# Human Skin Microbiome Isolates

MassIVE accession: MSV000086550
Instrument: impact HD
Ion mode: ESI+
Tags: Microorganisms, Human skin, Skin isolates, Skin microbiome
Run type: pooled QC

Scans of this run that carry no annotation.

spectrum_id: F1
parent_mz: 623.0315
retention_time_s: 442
masses: [125.9647,269.9230,287.9344,289.9310,290.9143,291.9271,311.9349,329.9478,331.9436,349.9564,351.9504,353.9476,373.9547,391.9692,393.9634,395.9584,413.9699,415.9659,455.9820,457.9785,475.9892,477.9852,478.9818,540.0039,541.0057,558.0152,559.0182,623.0312]
heights: [5,6,4,9,5,5,4,4,12,4,10,5,5,4,25,4,16,16,24,6,24,41,4,100,8,35,4,92]

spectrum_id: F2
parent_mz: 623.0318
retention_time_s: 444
masses: [125.9649,245.9217,269.9225,274.9194,287.9344,289.9316,290.9148,291.9261,311.9355,329.9477,331.9439,333.9414,351.9508,353.9452,373.9569,393.9635,395.9599,413.9709,415.9660,455.9831,457.9790,475.9907,477.9857,478.9836,540.0038,541.0052,558.0145,623.0322]
heights: [4,4,5,4,6,8,4,4,4,5,14,5,10,5,5,26,5,16,15,20,7,24,38,5,100,10,33,88]

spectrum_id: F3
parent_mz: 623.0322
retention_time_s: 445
masses: [125.9638,269.9231,274.9179,287.9344,289.9304,290.9145,291.9260,329.9474,331.9445,333.9380,349.9540,351.9509,352.9365,353.9459,373.9557,393.9632,395.9580,413.9709,415.9665,455.9834,457.9761,475.9890,477.9847,478.9807,540.0043,541.0069,558.0154,623.0311]
heights: [5,5,4,4,8,4,5,4,13,4,4,10,4,5,5,23,5,16,14,20,7,25,42,4,100,11,36,87]

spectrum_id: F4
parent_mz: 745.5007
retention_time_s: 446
masses: [109.0731,176.9704,194.9827,195.9856,551.4999,552.5042,573.4802,745.5047]
heights: [2,4,100,4,21,13,4,12]

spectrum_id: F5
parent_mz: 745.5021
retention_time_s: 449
masses: [69.0347,123.0928,176.9711,194.9839,195.9908,299.2592,551.5043,552.5027,553.5074,573.4819,745.5026]
heights: [3,3,4,100,3,3,13,7,4,4,13]

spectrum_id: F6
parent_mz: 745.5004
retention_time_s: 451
masses: [194.9835,195.9918,196.9856,551.5010,552.5002,558.0089,573.4804,743.4325,745.4962]
heights: [100,5,3,21,4,3,5,3,14]

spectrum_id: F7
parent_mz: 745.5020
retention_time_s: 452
masses: [123.0903,190.8798,194.9835,551.5018,552.5108,573.4856,745.4965]
heights: [2,2,100,18,9,4,13]

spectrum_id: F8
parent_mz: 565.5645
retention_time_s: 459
masses: [153.0276,190.8811,281.2813,282.2672,283.2688,299.2941,300.2973,309.3171,310.2998,311.3020,312.3121,327.3260,328.3323]
heights: [2,4,15,73,23,15,7,9,100,14,3,19,2]

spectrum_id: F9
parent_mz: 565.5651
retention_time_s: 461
masses: [179.0869,190.8857,281.2819,282.2671,283.2676,284.2834,299.2933,300.2954,309.3144,310.2996,311.3013,312.3115,327.3255,328.3291,563.2946,565.5662]
heights: [5,6,26,100,30,7,36,8,39,100,34,10,34,6,6,12]

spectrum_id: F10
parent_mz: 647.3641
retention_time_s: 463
masses: [645.3340,647.3645]
heights: [4,100]

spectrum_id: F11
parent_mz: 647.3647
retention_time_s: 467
masses: [645.3157,647.3656]
heights: [3,100]

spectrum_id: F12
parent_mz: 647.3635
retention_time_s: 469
masses: [123.0154,608.4209,645.5052,645.5479,647.3658]
heights: [2,4,3,2,100]
